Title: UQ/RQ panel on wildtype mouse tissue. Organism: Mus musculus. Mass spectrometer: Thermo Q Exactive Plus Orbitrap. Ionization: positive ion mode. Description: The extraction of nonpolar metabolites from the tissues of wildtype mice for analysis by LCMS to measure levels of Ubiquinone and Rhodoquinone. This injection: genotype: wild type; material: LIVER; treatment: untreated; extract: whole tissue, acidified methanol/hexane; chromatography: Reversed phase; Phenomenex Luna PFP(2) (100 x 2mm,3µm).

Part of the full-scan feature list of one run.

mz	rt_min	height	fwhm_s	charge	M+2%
907.519	10.29	2.9e4	4	-	-
858.492	10.29	1.9e4	1	-	-
886.555	10.29	4.7e4	42	-	-
884.524	10.29	2.8e4	3	-	-
822.578	10.29	2.5e4	6	-	-
941.494	10.29	2.3e4	5	-	-
798.580	10.30	2.3e4	6	-	-
759.460	10.30	2.4e4	2	-	-
807.063	10.30	2.0e4	3	-	-
774.578	10.30	2.4e4	2	-	-
803.492	10.30	2.3e4	4	-	-
990.472	10.30	2.0e4	2	-	-
856.573	10.31	2.5e4	3	-	-
908.508	10.31	3.4e4	29	-	-
764.746	10.31	2.7e4	1	-	-
776.539	10.31	2.1e4	1	-	-
783.870	10.31	2.0e4	1	-	-
846.540	10.32	2.0e4	3	-	-
802.465	10.32	4.2e4	1	-	-
779.548	10.32	2.0e4	2	-	-
842.531	10.32	2.0e4	2	-	-
858.599	10.32	3.3e4	15	-	-
897.483	10.32	2.3e4	3	-	-
814.024	10.32	1.9e4	1	-	-
861.545	10.33	4.0e4	25	-	-
778.561	10.33	4.6e4	5	-	-
903.593	10.33	3.3e4	11	-	-
850.478	10.33	2.4e4	1	-	-
864.457	10.33	2.9e4	2	-	-
774.555	10.33	2.4e4	1	1	-
907.506	10.34	2.7e4	2	-	-
798.578	10.34	2.1e4	3	-	-
806.048	10.34	1.7e4	2	-	-
873.485	10.34	1.7e4	2	-	-
864.433	10.34	2.8e4	3	-	-
707.540	10.34	2.1e4	25	-	-
900.505	10.34	1.8e4	1	-	-
802.486	10.35	4.2e4	9	-	-
844.528	10.35	3.2e4	5	-	-
923.501	10.35	2.0e4	4	-	-
907.520	10.35	2.6e4	1	-	-
866.515	10.36	3.3e4	2	-	-
800.501	10.36	2.0e4	9	-	-
735.434	10.36	1.9e4	4	-	-
874.483	10.36	2.2e4	2	1	-
846.538	10.37	2.0e4	2	-	-
794.032	10.37	2.0e4	10	-	-
907.503	10.37	2.8e4	1	-	-
884.527	10.37	2.7e4	2	-	-
848.454	10.37	3.4e4	5	-	-
753.537	10.37	2.5e4	16	-	-
822.597	10.37	2.4e4	1	-	-
897.490	10.38	1.9e4	1	-	-
814.529	10.38	4.4e4	9	-	-
631.562	10.38	2.1e4	5	-	-
774.542	10.38	3.0e4	1	-	-
875.493	10.38	1.8e4	2	-	-
907.517	10.39	2.2e4	1	-	-
892.535	10.39	1.9e4	2	-	-
775.546	10.39	1.8e4	2	-	-
850.478	10.40	2.9e4	1	-	-
852.552	10.40	2.5e4	1	-	-
822.577	10.40	2.3e4	1	-	-
884.514	10.40	2.8e4	4	-	-
864.454	10.40	2.1e4	1	-	-
781.014	10.40	1.9e4	10	-	-
908.500	10.40	3.0e4	1	-	-
845.525	10.40	1.9e4	6	-	-
740.302	10.40	2.7e4	33	-	-
874.493	10.40	2.3e4	4	1	-
815.547	10.40	2.2e4	33	-	-
822.593	10.41	2.5e4	1	-	-
753.544	10.41	2.1e4	6	-	-
856.573	10.41	3.0e4	10	-	-
798.581	10.41	2.2e4	1	-	-
818.579	10.42	3.4e4	28	-	-
728.535	10.42	3.0e4	6	-	-
803.500	10.42	2.0e4	4	-	-
794.025	10.42	2.0e4	1	-	-
840.428	10.42	2.6e4	5	-	-
850.473	10.42	2.8e4	1	-	-
890.519	10.43	2.9e4	2	-	-
858.482	10.43	2.2e4	1	-	-
855.577	10.43	3.8e4	9	-	-
827.537	10.43	1.9e4	2	-	-
924.500	10.43	1.7e4	6	-	-
906.480	10.43	2.3e4	6	-	-
826.528	10.43	2.2e4	5	-	-
840.451	10.43	2.0e4	2	-	-
814.024	10.43	2.0e4	4	-	-
896.481	10.43	1.8e4	1	-	-
900.507	10.43	1.9e4	4	-	-
773.587	10.44	3.1e4	36	-	-
867.511	10.44	2.6e4	18	-	-
818.439	10.44	2.1e4	13	-	-
775.554	10.44	1.8e4	1	-	-
883.521	10.45	3.8e4	1	-	-
795.582	10.45	2.3e4	2	-	-
822.576	10.45	2.5e4	3	-	-
890.551	10.46	1.8e4	1	-	-
866.472	10.46	3.2e4	2	-	-
802.472	10.46	3.2e4	1	-	-
925.508	10.46	1.9e4	5	-	-
705.581	10.46	1.9e4	25	-	-
864.455	10.46	1.9e4	1	-	-
872.487	10.47	2.2e4	6	-	-
865.458	10.47	2.1e4	7	-	-
890.492	10.47	1.8e4	2	-	-
923.497	10.47	2.4e4	7	-	-
907.515	10.47	3.1e4	2	-	-
941.491	10.47	2.2e4	16	-	-
777.533	10.47	1.8e4	4	-	-
850.474	10.48	2.8e4	4	-	-
852.563	10.48	2.2e4	2	-	-
814.531	10.48	4.5e4	6	-	-
911.544	10.48	2.0e4	1	-	-
824.472	10.48	1.9e4	3	-	-
884.524	10.48	3.1e4	7	-	-
907.502	10.48	3.0e4	9	-	-
802.027	10.48	2.9e4	7	-	-
800.503	10.48	2.1e4	1	-	-
897.487	10.48	1.9e4	10	-	-
844.533	10.49	3.2e4	7	-	-
775.542	10.49	2.6e4	3	-	-
848.475	10.49	2.4e4	6	-	-
874.491	10.49	2.2e4	2	1	-
906.476	10.49	1.9e4	5	-	-
822.582	10.50	2.3e4	2	-	-
856.568	10.50	2.8e4	11	-	-
839.550	10.50	2.1e4	9	-	-
916.516	10.51	1.9e4	2	-	-
803.525	10.51	1.9e4	3	-	-
795.570	10.51	3.2e4	32	-	-
858.466	10.51	2.9e4	1	-	-
782.808	10.51	2.7e4	9	-	-
818.566	10.51	2.5e4	1	-	-
826.525	10.51	1.9e4	5	-	-
766.769	10.51	1.9e4	5	-	-
802.484	10.51	3.5e4	1	-	-
824.474	10.51	1.8e4	2	-	-
864.432	10.52	2.7e4	1	-	-
849.480	10.52	2.0e4	6	-	-
801.513	10.52	2.2e4	2	-	-
814.540	10.53	4.5e4	5	-	-
806.051	10.53	1.9e4	4	-	-
925.503	10.53	1.9e4	3	-	-
884.521	10.55	3.3e4	5	-	-
898.502	10.55	2.0e4	5	-	-
775.536	10.55	2.7e4	1	-	-
766.827	10.55	2.4e4	27	-	-
923.500	10.55	2.2e4	8	-	-
872.487	10.55	2.2e4	3	-	-
822.575	10.55	2.9e4	2	-	-
910.531	10.55	2.9e4	1	-	-
862.534	10.55	2.0e4	1	-	-
858.606	10.56	3.1e4	13	-	-
814.532	10.56	4.3e4	20	-	-
798.600	10.56	2.5e4	2	-	-
852.566	10.56	2.4e4	1	-	-
773.592	10.56	2.6e4	1	-	-
874.503	10.56	2.0e4	3	-	-
852.532	10.56	1.9e4	2	1	-
880.482	10.56	1.8e4	7	-	-
872.526	10.57	2.3e4	1	1	-
878.582	10.57	3.7e4	27	-	-
846.540	10.57	2.4e4	4	-	-
794.037	10.57	2.3e4	2	-	-
793.016	10.57	1.9e4	4	-	-
752.538	10.57	3.7e4	5	-	-
896.527	10.57	1.9e4	2	-	-
852.548	10.58	2.4e4	2	1	-
838.547	10.58	5.9e4	79	-	-
858.462	10.58	3.0e4	1	-	-
822.579	10.58	2.5e4	1	-	-
857.518	10.58	1.7e4	3	-	-
868.521	10.58	1.7e4	2	-	-
872.537	10.59	2.4e4	1	-	-
940.511	10.59	2.3e4	14	-	-
753.538	10.59	1.8e4	12	-	-
911.543	10.59	2.1e4	8	-	-
844.533	10.60	3.6e4	22	-	-
861.536	10.60	3.2e4	1	-	-
874.500	10.60	1.9e4	2	1	-
764.232	10.60	2.0e4	2	-	-
798.581	10.60	2.4e4	2	-	-
849.483	10.60	1.8e4	2	-	-
896.522	10.61	2.0e4	2	-	-
839.549	10.61	1.9e4	6	-	-
903.592	10.61	3.5e4	18	-	-
866.511	10.61	3.0e4	2	-	-
850.493	10.61	2.6e4	8	-	-
890.545	10.61	2.3e4	4	-	-
898.518	10.62	1.8e4	1	-	-
907.518	10.62	1.8e4	3	-	-
819.572	10.62	1.8e4	8	-	-
870.540	10.62	1.9e4	9	-	-
730.547	10.63	3.1e4	17	-	-
840.449	10.63	2.0e4	4	-	-
916.522	10.63	2.5e4	18	-	-
845.528	10.63	1.9e4	13	-	-
874.513	10.63	1.9e4	2	-	-
884.511	10.63	2.8e4	2	-	-
872.526	10.63	2.3e4	1	-	-
842.534	10.65	2.7e4	15	-	-
862.534	10.65	2.2e4	4	-	-
824.463	10.65	2.1e4	3	-	-
884.524	10.65	3.1e4	2	-	-
900.518	10.65	2.2e4	2	-	-
852.550	10.65	2.1e4	2	-	-
821.595	10.66	5.9e4	39	-	-
798.577	10.66	2.6e4	3	-	-
866.484	10.66	2.9e4	2	-	-
874.497	10.66	2.3e4	2	-	-
843.526	10.66	1.8e4	5	-	-
826.544	10.66	2.3e4	1	-	-
861.544	10.67	3.7e4	6	-	-
842.537	10.67	2.8e4	2	-	-
907.506	10.67	2.4e4	3	-	-
801.519	10.67	2.4e4	15	-	-
925.503	10.67	1.9e4	2	-	-
892.521	10.67	1.8e4	5	-	-
864.453	10.68	1.8e4	1	-	-
868.522	10.68	1.9e4	3	-	-
824.471	10.68	1.8e4	1	-	-
776.538	10.68	2.7e4	26	-	-
906.473	10.68	2.3e4	3	-	-
794.037	10.68	1.9e4	3	-	-
866.470	10.68	3.6e4	2	-	-
855.578	10.68	3.4e4	3	-	-
850.473	10.68	3.1e4	6	1	-
917.519	10.69	1.8e4	3	-	-
890.551	10.69	2.8e4	4	-	-
852.547	10.69	1.9e4	1	-	-
867.509	10.70	2.4e4	8	-	-
864.451	10.70	2.3e4	2	-	-
861.535	10.70	3.6e4	4	-	-
843.518	10.70	2.1e4	2	-	-
842.529	10.70	3.1e4	6	-	-
906.481	10.70	2.0e4	3	-	-
803.527	10.70	1.9e4	3	-	-
752.539	10.71	3.4e4	5	1	-
782.868	10.71	3.1e4	3	-	-
941.491	10.71	2.4e4	11	-	-
898.492	10.71	1.9e4	5	-	-
877.576	10.71	2.6e4	7	-	-
795.562	10.71	2.3e4	2	-	-
798.565	10.72	2.3e4	1	-	-
861.547	10.72	2.7e4	1	-	-
899.489	10.72	2.2e4	1	-	-
822.601	10.72	2.9e4	2	-	-
866.484	10.72	3.4e4	2	-	-
860.503	10.73	3.9e4	6	-	-
878.587	10.73	3.3e4	8	-	-
850.486	10.73	2.5e4	1	-	-
881.508	10.73	2.7e4	19	-	-
800.489	10.73	2.1e4	1	-	-
897.494	10.73	1.9e4	2	-	-
798.583	10.73	2.1e4	1	-	-
874.502	10.73	2.2e4	3	-	-
892.533	10.73	1.8e4	2	-	-
872.487	10.74	2.1e4	3	-	-
790.029	10.74	1.8e4	12	-	-
840.450	10.74	2.0e4	1	-	-
903.596	10.74	2.8e4	4	-	-
867.490	10.74	1.9e4	1	-	-
782.806	10.74	1.8e4	2	-	-
899.499	10.74	2.0e4	1	-	-
909.540	10.75	5.1e4	17	-	-
840.433	10.75	2.0e4	2	1	-
862.509	10.75	2.1e4	3	-	-
800.495	10.75	2.1e4	4	-	-
864.455	10.75	2.0e4	3	-	-
822.581	10.76	2.8e4	13	1	-
855.561	10.76	1.9e4	1	-	-
852.537	10.76	1.8e4	2	-	-
826.526	10.76	1.9e4	1	-	-
839.546	10.76	1.9e4	9	-	-
890.555	10.76	1.8e4	1	-	-
898.490	10.76	1.8e4	1	-	-
911.530	10.77	2.3e4	2	-	-
776.544	10.77	2.1e4	2	-	-
782.868	10.77	2.8e4	4	-	-
802.531	10.77	2.3e4	1	-	-
861.524	10.77	3.1e4	1	-	-
858.614	10.77	2.4e4	4	-	-
926.500	10.77	1.7e4	6	-	-
906.607	10.78	2.7e4	30	-	-
817.559	10.78	2.7e4	5	-	-
843.526	10.78	1.9e4	6	-	-
708.506	10.78	1.8e4	18	-	-
884.513	10.78	3.7e4	8	-	-
907.502	10.78	3.1e4	7	-	-
818.571	10.78	2.7e4	10	-	-
824.466	10.78	2.3e4	6	-	-
911.539	10.78	2.3e4	10	-	-
798.560	10.78	2.0e4	1	-	-
874.487	10.78	2.5e4	2	-	-
850.470	10.79	3.0e4	1	-	-
776.536	10.79	2.1e4	2	-	-
849.481	10.79	1.8e4	7	-	-
883.520	10.79	3.3e4	3	-	-
855.581	10.79	2.6e4	4	-	-
900.504	10.79	1.8e4	2	-	-
873.529	10.79	1.8e4	3	-	-
842.533	10.80	3.1e4	8	-	-
775.546	10.80	4.0e4	42	-	-
728.533	10.80	1.8e4	2	-	-
752.540	10.80	3.1e4	8	1	-
790.024	10.81	1.9e4	6	-	-
823.456	10.81	2.5e4	3	-	-
798.573	10.81	1.9e4	2	-	-
850.482	10.82	2.5e4	1	1	-
878.564	10.82	2.4e4	2	-	-
925.508	10.82	2.1e4	19	-	-
916.520	10.82	1.9e4	1	-	-
716.781	10.82	1.9e4	50	-	-
867.493	10.82	2.3e4	2	-	-
863.495	10.82	1.9e4	2	-	-
782.808	10.82	1.9e4	1	-	-
874.471	10.83	2.0e4	2	-	-
864.455	10.83	2.0e4	2	1	-
855.582	10.83	2.4e4	1	-	-
907.503	10.83	2.4e4	9	-	-
903.572	10.83	2.3e4	7	-	-
943.475	10.83	1.8e4	3	-	-
896.500	10.83	2.1e4	3	-	-
890.552	10.84	2.1e4	3	-	-
730.548	10.84	2.5e4	7	-	-
817.570	10.84	2.7e4	2	-	-
877.556	10.85	2.6e4	4	-	-
782.868	10.85	2.5e4	3	-	-
878.568	10.85	2.4e4	4	-	-
800.488	10.85	2.0e4	3	-	-
797.439	10.85	2.0e4	6	-	-
943.487	10.86	2.7e4	2	-	-
916.512	10.86	1.9e4	2	-	-
911.525	10.86	3.9e4	4	-	-
773.571	10.86	2.2e4	1	-	-
751.538	10.86	2.0e4	19	-	-
825.454	10.86	1.8e4	3	-	-
821.590	10.87	4.9e4	10	-	-
823.460	10.87	3.1e4	3	-	-
850.459	10.87	3.8e4	4	-	-
880.486	10.87	2.1e4	2	-	-
853.468	10.87	1.9e4	1	-	-
886.521	10.88	4.5e4	2	-	-
817.551	10.88	1.8e4	4	-	-
843.512	10.88	1.8e4	2	-	-
854.566	10.88	3.3e4	3	-	-
899.489	10.88	2.5e4	5	-	-
872.474	10.88	2.1e4	2	-	-
874.458	10.89	3.2e4	7	-	-
875.479	10.89	2.6e4	7	-	-
811.024	10.89	2.6e4	5	-	-
773.587	10.89	2.4e4	3	-	-
868.467	10.89	2.0e4	2	-	-
940.494	10.89	1.8e4	1	-	-
726.534	10.89	2.7e4	11	-	-
872.487	10.89	2.3e4	2	-	-
782.806	10.89	1.8e4	2	-	-
889.574	10.89	3.2e4	4	-	-
798.566	10.89	1.9e4	5	-	-
844.525	10.89	1.9e4	1	-	-
814.531	10.90	4.2e4	4	-	-
790.017	10.90	2.7e4	8	-	-
849.480	10.90	2.2e4	2	-	-
840.451	10.90	2.4e4	5	-	-
906.476	10.90	1.8e4	2	-	-
909.529	10.90	4.9e4	5	-	-
866.463	10.90	3.9e4	3	-	-
801.519	10.90	2.2e4	4	-	-
826.449	10.90	2.2e4	2	-	-
815.549	10.90	1.9e4	3	-	-
867.478	10.90	2.5e4	3	-	-
881.500	10.90	2.3e4	12	-	-
896.498	10.90	1.8e4	1	-	-
919.480	10.90	1.7e4	1	-	-
897.489	10.91	2.0e4	5	-	-
803.020	10.91	1.9e4	5	-	-
848.473	10.91	3.6e4	5	-	-
883.512	10.91	3.3e4	8	-	-
774.432	10.91	2.5e4	2	-	-
841.457	10.91	2.4e4	4	-	-
846.466	10.91	2.1e4	2	-	-
798.425	10.91	5.1e4	6	-	-
797.426	10.91	3.9e4	2	-	-
802.516	10.91	3.2e4	3	1	-
868.466	10.91	2.8e4	4	-	-
898.478	10.91	2.6e4	5	-	-
890.478	10.91	2.3e4	3	-	-
800.461	10.91	2.3e4	1	-	-
865.474	10.91	2.2e4	5	-	-
877.476	10.91	1.9e4	2	-	-
848.449	10.92	3.7e4	2	-	-
929.479	10.92	2.0e4	3	1	-
796.441	10.92	4.9e4	5	-	-
850.457	10.92	4.2e4	12	-	-
825.440	10.92	3.8e4	1	-	-
864.484	10.92	3.3e4	2	-	-
866.479	10.92	3.7e4	2	-	-
